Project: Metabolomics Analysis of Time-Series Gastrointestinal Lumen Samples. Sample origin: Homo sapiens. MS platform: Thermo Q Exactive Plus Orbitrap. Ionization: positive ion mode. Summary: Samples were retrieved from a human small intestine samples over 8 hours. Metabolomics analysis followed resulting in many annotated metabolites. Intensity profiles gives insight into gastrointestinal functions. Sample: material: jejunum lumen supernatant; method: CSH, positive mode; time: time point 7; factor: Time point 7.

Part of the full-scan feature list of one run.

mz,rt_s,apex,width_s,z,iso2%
158.0355,726,1.6e5,10,-,-
666.8381,726,1.2e5,12,-,-
400.3992,727,1.1e5,4,-,-
228.1970,727,1.5e5,2,-,-
381.2994,727,1.2e5,10,-,-
304.1801,727,1.2e5,3,-,-
214.0612,727,1.2e5,3,-,-
457.4382,727,1.1e5,4,-,-
263.2382,728,1.2e5,6,-,-
614.8209,728,1.1e5,4,-,-
280.1636,728,1.4e5,2,-,-
214.1170,729,1.9e5,4,-,-
210.0592,729,1.9e5,11,-,-
282.2230,729,1.2e5,10,-,-
196.1596,729,1.8e5,4,-,-
254.2490,729,1.7e5,3,-,-
356.3284,729,1.2e5,4,-,-
397.3441,729,1.2e5,7,-,-
121.0289,730,2.1e5,4,-,-
236.1684,730,1.9e5,4,-,-
160.0150,730,1.8e5,3,-,-
386.3837,730,1.7e5,2,-,-
400.8291,730,1.3e5,16,-,-
391.3088,730,9.8e4,3,-,-
218.0852,730,2.4e5,40,-,-
122.0969,730,1.6e5,7,-,-
279.2332,730,1.3e5,2,-,-
470.8136,731,9.6e4,27,-,-
343.3333,731,2.1e5,13,-,-
312.2545,731,1.8e5,4,-,-
196.1811,731,1.7e5,9,-,-
215.1058,731,1.6e5,6,-,-
478.4309,731,1.4e5,9,-,-
238.0685,731,1.1e5,5,-,-
342.8700,731,2.3e5,12,-,-
344.8671,732,1.5e5,3,-,-
252.2332,732,1.3e5,7,-,-
214.1166,733,2.3e5,4,-,-
167.0347,733,2.1e5,9,-,-
180.1026,733,1.7e5,2,-,-
214.0613,733,1.6e5,6,-,-
123.0992,733,1.5e5,41,-,-
495.4157,733,1.3e5,2,-,-
258.1284,733,1.3e5,4,-,-
284.9944,733,1.3e5,4,-,-
299.3069,733,1.2e5,13,-,-
342.3125,733,1.2e5,8,-,-
283.2755,733,4.8e5,52,-,-
304.0603,733,1.5e5,3,-,-
188.0545,734,5.0e5,52,-,-
212.0752,734,4.7e5,61,-,-
339.3464,734,2.2e5,24,-,-
399.3961,735,3.5e5,38,-,-
448.3519,735,2.0e5,11,-,-
256.2643,735,1.3e5,6,-,-
158.0642,735,1.0e5,13,-,-
214.1096,735,3.3e5,7,-,-
206.8947,735,1.9e5,9,-,-
394.2950,735,1.6e5,2,-,-
130.1536,735,1.4e5,5,-,-
437.8765,735,1.2e5,6,-,-
274.8821,735,1.2e5,5,-,-
391.2561,735,1.8e5,32,-,-
209.0815,735,1.8e5,2,-,-
172.1339,735,1.6e5,6,-,-
191.0712,735,1.2e5,5,-,-
217.0983,735,1.1e5,6,-,-
187.1269,735,1.0e5,17,-,-
256.0472,736,1.7e5,5,-,-
130.1862,736,1.2e5,11,-,-
357.3489,736,1.1e5,6,-,-
294.2441,736,3.6e5,39,-,-
298.2752,736,3.4e5,49,-,-
130.1618,736,3.3e5,5,-,-
170.1182,736,1.4e5,5,-,-
413.3751,736,1.3e5,12,-,-
156.1390,736,1.3e5,9,-,-
152.1440,736,1.3e5,8,-,-
397.3803,737,5.7e5,46,-,-
186.2224,737,2.4e5,48,-,-
213.1918,737,2.0e5,15,-,-
284.2960,737,1.2e5,12,-,-
142.0043,737,4.3e5,5,-,-
198.1775,737,3.0e5,22,-,-
214.0676,737,1.8e5,2,-,-
588.8211,738,1.7e5,3,-,-
548.4695,738,2.5e5,21,1,-
362.0190,738,1.5e5,6,-,-
354.3130,738,1.2e5,7,-,-
218.9206,739,3.9e5,49,-,-
401.3753,739,2.5e5,15,1,-
443.4225,739,1.3e5,11,-,-
316.2148,739,1.3e5,13,-,-
158.1910,739,3.0e5,45,-,-
415.3909,739,1.7e5,10,-,-
501.4099,739,1.5e5,4,-,-
287.1800,739,1.4e5,4,-,-
314.2702,739,1.2e5,7,-,-
130.1330,739,1.2e5,8,-,-
186.1861,739,1.1e5,2,-,-
